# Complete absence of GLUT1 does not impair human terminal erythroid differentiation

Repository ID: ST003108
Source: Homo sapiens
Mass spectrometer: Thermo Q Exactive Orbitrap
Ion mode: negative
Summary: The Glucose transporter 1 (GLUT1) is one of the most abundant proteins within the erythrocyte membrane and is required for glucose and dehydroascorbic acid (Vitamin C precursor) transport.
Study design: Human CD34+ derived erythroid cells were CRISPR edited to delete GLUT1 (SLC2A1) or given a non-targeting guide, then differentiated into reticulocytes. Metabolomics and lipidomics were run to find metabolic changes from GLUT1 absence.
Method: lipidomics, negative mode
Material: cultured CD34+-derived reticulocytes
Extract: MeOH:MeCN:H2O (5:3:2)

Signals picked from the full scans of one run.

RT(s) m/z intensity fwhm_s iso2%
180 297.280 6.3e5 3 -
180 874.582 5.7e5 5 -
181 705.520 3.6e5 3 8
181 830.556 7.5e5 6 -
181 929.580 3.5e5 2 -
181 992.575 2.3e5 2 -
181 817.504 2.1e5 3 -
182 793.503 2.6e5 3 -
182 730.504 2.3e5 3 -
182 858.587 3.6e5 10 -
182 854.498 2.6e5 2 -
182 769.503 2.3e5 6 -
182 778.503 1.8e5 9 -
183 830.499 1.6e6 3 -
183 708.483 1.1e6 2 10
183 987.621 6.2e5 2 21
183 731.535 4.0e5 3 13
183 571.437 3.8e5 3 10
183 780.519 2.4e5 13 -
184 806.499 3.8e5 5 -
184 411.348 2.3e5 5 -
185 913.584 6.6e5 3 -
185 819.519 6.0e5 3 -
185 856.572 4.8e5 5 -
185 843.519 3.0e5 3 -
185 719.535 1.8e5 3 -
185 311.296 3.8e6 2 2
185 860.603 9.0e5 5 -
186 915.599 1.1e7 2 21
186 978.595 3.0e6 3 22
186 223.028 1.4e6 3 -
186 951.576 1.0e6 3 43
186 975.621 8.2e5 2 21
186 239.059 7.0e5 3 -
186 832.514 6.5e5 4 -
186 754.503 5.6e5 7 22
186 165.040 5.1e5 3 -
186 857.518 5.0e5 3 -
186 856.514 3.7e5 3 -
186 999.632 3.7e5 2 20
186 795.519 3.2e5 5 -
186 149.008 2.7e5 3 -
186 1075.582 2.6e5 3 46
186 762.509 2.6e5 6 -
186 820.188 2.2e5 2 -
186 782.534 2.1e5 12 -
186 224.027 1.8e5 3 -
187 845.534 3.7e5 4 -
187 337.311 2.5e5 3 -
187 782.498 7.1e5 4 -
187 499.380 4.5e5 3 -
187 821.534 3.6e5 6 -
187 869.534 2.2e5 5 -
187 461.364 1.9e5 3 -
188 158.974 1.4e6 23 -
188 858.529 8.1e5 3 -
188 764.524 4.3e5 9 -
188 883.535 3.0e5 3 -
188 808.514 4.8e6 4 -
188 425.364 3.5e5 3 -
189 733.551 5.5e6 3 11
189 659.512 3.6e5 3 -
189 871.550 2.7e5 3 -
189 363.327 2.5e5 2 -
189 822.536 2.1e5 7 -
190 736.525 4.2e5 3 -
190 738.508 4.1e5 7 -
190 564.345 3.4e5 3 -
190 771.519 3.2e5 6 -
190 796.514 7.6e5 3 -
190 325.311 3.6e5 4 -
191 759.566 6.4e6 3 12
191 685.527 4.1e5 3 -
191 823.551 1.9e5 5 -
191 762.541 6.6e5 3 -
191 735.522 2.8e5 3 -
191 841.570 2.4e5 3 -
192 884.603 2.7e5 5 -
192 834.530 2.6e6 3 -
192 223.028 1.7e6 3 11
192 655.422 1.7e6 3 13
192 860.545 1.2e6 3 -
192 239.059 9.8e5 3 -
192 1270.762 5.5e5 2 40
192 313.079 3.9e5 3 -
192 894.206 2.9e5 3 65
192 747.519 2.5e5 3 -
192 446.376 2.5e5 2 -
192 445.369 2.3e5 2 -
192 224.027 2.2e5 3 -
192 1367.749 2.1e5 2 -
192 760.516 1.9e5 2 -
193 885.550 2.9e6 3 19
193 747.566 1.7e6 3 10
193 788.546 1.1e6 3 14
193 439.379 2.0e5 4 -
193 750.541 2.0e5 3 -
194 810.529 3.2e7 3 15
194 409.311 1.1e7 3 5
194 832.511 1.4e6 3 -
194 734.477 6.4e5 3 -
194 786.530 4.6e5 3 -
194 895.507 3.6e5 4 15
194 134.893 3.5e5 16 -
194 927.471 3.2e5 3 -
194 773.535 2.4e5 4 -
194 926.471 2.3e5 4 -
194 910.456 2.3e5 3 -
194 785.585 1.8e5 6 -
194 836.545 3.1e6 5 -
194 710.477 1.2e6 2 -
194 824.546 4.7e5 4 -
194 760.491 4.2e5 4 -
195 838.560 3.3e6 5 -
195 339.327 1.8e6 3 -
195 841.536 4.1e5 3 -
195 1119.715 3.7e5 3 28
195 889.580 3.2e5 5 -
196 814.561 2.2e6 5 -
196 365.342 1.5e6 3 -
196 862.561 8.6e5 4 -
196 868.555 1.8e5 4 -
196 761.582 2.1e7 4 12
196 764.554 2.9e6 4 -
196 687.543 1.2e6 4 10
196 737.537 1.1e6 4 -
196 802.561 7.7e5 7 -
197 786.508 3.1e6 3 -
197 736.493 2.3e6 4 -
197 141.016 5.5e5 23 -
197 453.395 2.3e5 4 -
197 790.561 4.0e6 3 -
197 864.576 3.6e6 6 -
197 787.598 1.5e6 4 -
197 313.079 7.2e5 4 -
197 890.592 6.3e5 5 -
197 593.122 5.6e5 4 31
197 724.494 3.9e5 4 -
197 867.551 3.8e5 4 -
197 297.047 3.2e5 11 -
197 914.591 2.1e5 5 -
197 852.574 1.9e5 6 -
199 840.576 5.4e7 5 28
199 762.509 4.3e6 6 -
199 1254.767 3.0e6 4 36
199 915.599 2.8e6 4 21
199 1191.771 1.7e6 4 37
199 922.579 1.4e6 3 -
199 1227.748 1.3e6 4 -
199 969.610 1.0e6 4 -
199 826.561 9.9e5 6 -
199 712.493 5.1e5 5 -
199 353.342 4.7e5 4 -
199 549.525 2.5e5 5 -
199 290.969 2.0e5 14 -
199 1207.767 1.8e5 7 -
200 816.576 4.3e7 5 -
200 843.551 3.2e6 5 -
200 533.406 2.6e6 13 8
200 819.550 2.3e6 5 -
200 788.523 2.3e6 5 -
200 473.385 1.3e6 14 6
200 742.539 1.2e6 3 -
200 793.534 6.8e5 5 -
200 794.532 6.2e5 5 -
200 688.492 6.2e5 3 -
200 287.995 6.0e5 89 -
200 1189.757 5.1e5 6 -
200 547.422 3.9e5 14 -
200 803.563 3.8e5 7 -
200 593.373 3.3e5 14 -
200 1252.752 2.3e5 5 -
201 738.508 3.5e7 4 11
201 866.592 7.5e6 4 -
201 714.508 1.8e6 3 -
201 804.577 1.0e6 6 -
201 305.197 6.0e5 18 -
201 869.566 4.5e5 4 -
201 1498.080 3.2e5 3 -
201 768.555 2.7e5 4 -
202 764.524 1.9e7 4 -
202 824.581 2.1e6 4 -
202 854.591 1.6e6 6 29
202 845.564 1.4e6 6 -
202 746.513 1.3e6 4 -
202 165.040 1.1e6 7 -
202 892.607 8.1e5 6 -
202 830.594 8.0e5 4 -
202 149.008 5.6e5 10 -
202 814.539 5.1e5 4 -
202 224.027 2.6e5 11 -
202 617.482 2.1e5 16 -
202 874.598 2.0e5 6 -
202 918.618 2.0e5 8 -
202 853.576 1.8e5 9 -
202 849.502 1.7e5 6 -
203 826.597 5.1e6 5 16
203 850.597 2.4e6 5 -
203 790.539 2.3e6 5 -
203 772.529 1.4e6 5 -
203 367.358 1.2e6 5 -
203 795.550 1.0e6 4 -
203 802.597 8.1e5 7 -
203 876.613 8.0e5 5 -
203 829.573 6.2e5 5 -
203 752.523 5.5e5 5 -
203 789.613 2.6e5 4 -
203 591.572 2.4e5 5 -
204 818.592 3.9e7 4 14
204 748.529 1.3e7 3 -
204 852.612 1.1e7 5 -
204 868.607 9.7e6 5 18
204 1175.776 5.2e6 5 -
204 722.513 5.1e6 5 -
204 822.569 1.3e6 5 -
204 1238.772 1.1e6 3 -
204 900.595 1.0e6 5 -
204 744.555 9.0e5 5 -
204 724.525 6.9e5 4 -
204 828.571 5.0e5 9 -
204 838.597 2.6e5 5 -
206 844.607 6.0e6 3 -
206 716.524 1.3e6 4 -
206 878.628 1.1e6 5 -
206 871.582 9.5e5 5 26
206 239.059 8.5e5 12 -
206 894.623 7.1e5 4 -
206 847.582 7.0e5 5 -
206 820.564 4.1e5 3 -
206 950.612 2.9e5 5 25
206 381.374 2.7e5 5 -
206 840.613 2.2e5 4 -
206 230.139 2.0e5 139 -
206 766.539 1.0e7 5 13
206 774.545 1.7e6 6 -
206 792.555 1.4e6 4 -
206 867.661 1.4e6 4 -
206 742.539 7.2e5 3 -
206 832.608 7.2e5 3 -
206 829.535 3.6e5 3 -
206 736.529 3.2e5 2 -
206 848.542 3.0e5 3 -
206 881.603 2.0e5 6 -
206 851.518 1.8e5 2 -
207 804.613 4.0e6 6 13
207 829.616 3.9e5 6 -
207 782.567 1.8e5 3 -
208 807.588 7.9e5 6 12
208 893.677 2.3e5 4 -
208 509.362 2.2e5 6 -
208 854.628 3.1e6 3 12
208 830.628 2.1e6 3 12
208 880.644 1.3e6 4 -
208 857.603 6.9e5 4 16
208 833.606 4.6e5 4 11
208 896.639 4.1e5 4 18
208 700.529 3.2e5 2 15
208 883.619 3.0e5 4 -
208 806.583 2.4e5 4 -
209 750.545 5.3e6 4 19
209 776.560 2.6e6 3 -
209 846.624 1.5e6 3 16
209 778.575 1.3e6 3 -
209 726.545 5.1e5 3 12
209 849.598 3.2e5 2 -
209 843.660 2.6e5 4 -
209 813.541 2.4e5 3 27
209 835.524 1.9e5 3 -
210 794.574 5.0e5 3 14
210 906.660 2.7e5 3 -
210 395.390 1.9e5 3 -
210 869.676 1.4e6 3 -
210 872.650 4.6e5 3 -
210 845.634 2.1e5 3 -
211 895.692 2.0e5 3 17
212 882.656 2.0e5 7 15
213 780.589 2.4e5 3 -
213 871.692 2.9e5 3 -
228 701.595 5.4e5 15 -
229 702.598 2.9e5 15 9
232 715.611 2.1e5 20 -
253 164.839 2.3e5 55 -
255 163.839 3.6e5 64 -
255 165.837 3.8e5 63 -
258 389.310 1.5e6 66 -
259 411.158 4.4e5 62 -
259 162.842 2.3e5 55 -
260 390.313 3.8e5 63 -
265 436.206 3.4e5 76 -
268 525.250 2.9e5 76 -
275 435.203 1.2e6 78 -
277 477.250 3.7e5 76 -
282 225.926 3.4e5 70 -
282 209.949 2.9e6 49 14
282 240.970 2.6e5 45 -
283 189.861 2.9e5 55 -
283 191.858 2.1e5 54 -
283 182.929 2.0e5 48 41
283 218.876 1.7e5 74 -
284 243.899 1.7e6 26 -
284 217.003 1.6e6 4 1
284 245.895 6.1e5 27 14
284 170.832 6.0e5 4 55
284 168.835 3.7e5 4 -
284 216.880 3.3e5 74 -
284 234.976 1.2e6 34 39
284 201.025 8.8e5 4 14
285 141.016 2.4e6 9 1
285 305.024 2.1e5 3 -
285 223.020 1.9e5 3 -
285 143.990 1.8e5 2 -
286 158.975 1.7e6 12 -
287 198.897 5.1e5 4 -
287 200.892 3.9e5 4 -
288 276.875 4.8e5 4 -
288 378.242 3.5e5 6 -
